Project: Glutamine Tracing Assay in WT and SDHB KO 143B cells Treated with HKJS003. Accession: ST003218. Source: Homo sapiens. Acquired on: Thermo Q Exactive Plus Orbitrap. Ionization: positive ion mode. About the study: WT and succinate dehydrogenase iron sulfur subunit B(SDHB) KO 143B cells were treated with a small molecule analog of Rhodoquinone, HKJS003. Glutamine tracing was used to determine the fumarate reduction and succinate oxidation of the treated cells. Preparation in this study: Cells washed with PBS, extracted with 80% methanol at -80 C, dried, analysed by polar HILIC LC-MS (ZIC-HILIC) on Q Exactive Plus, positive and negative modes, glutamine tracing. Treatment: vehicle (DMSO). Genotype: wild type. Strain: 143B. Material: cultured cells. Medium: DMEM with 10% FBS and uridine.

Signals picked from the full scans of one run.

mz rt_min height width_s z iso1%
309.129 7.90 1.8e5 13 - -
351.069 7.90 1.7e5 9 - -
373.208 7.90 9.2e4 10 - -
93.045 7.90 8.8e4 6 - -
296.149 7.90 8.3e4 10 - -
399.138 7.92 3.1e5 10 - -
338.051 7.92 2.3e5 6 - -
178.059 7.92 2.0e5 9 - -
203.223 7.92 1.4e5 17 - -
157.074 7.92 1.2e5 7 - -
540.178 7.92 9.9e4 6 - -
74.062 7.92 7.4e4 11 - -
185.129 7.92 5.6e4 9 - -
157.989 7.95 2.0e5 21 - -
574.128 7.95 1.2e5 6 - -
421.132 7.95 1.2e5 7 - -
183.149 7.95 9.1e4 66 - -
91.095 7.95 6.0e4 59 - -
258.088 7.97 3.4e5 7 - -
277.084 7.97 2.5e5 10 - -
270.094 7.97 2.1e5 7 - -
136.048 7.97 1.3e5 10 - -
70.023 7.97 9.9e4 7 - -
158.986 7.97 7.8e4 13 - -
748.281 8.00 2.7e5 10 - -
408.637 8.00 2.5e5 6 - -
165.051 8.00 1.6e5 21 - -
164.092 8.00 1.2e5 13 - -
155.129 8.00 1.0e5 26 - -
445.163 8.02 3.0e5 17 - -
663.238 8.02 1.8e5 7 - -
156.991 8.02 1.8e5 23 - -
463.181 8.02 1.8e5 6 - -
545.181 8.02 1.5e5 11 - -
170.096 8.02 1.1e5 13 - -
537.697 8.04 2.9e5 7 - -
783.300 8.04 2.8e5 6 - -
447.163 8.04 2.7e5 11 - -
122.097 8.04 1.7e5 36 - -
151.035 8.04 1.4e5 27 - -
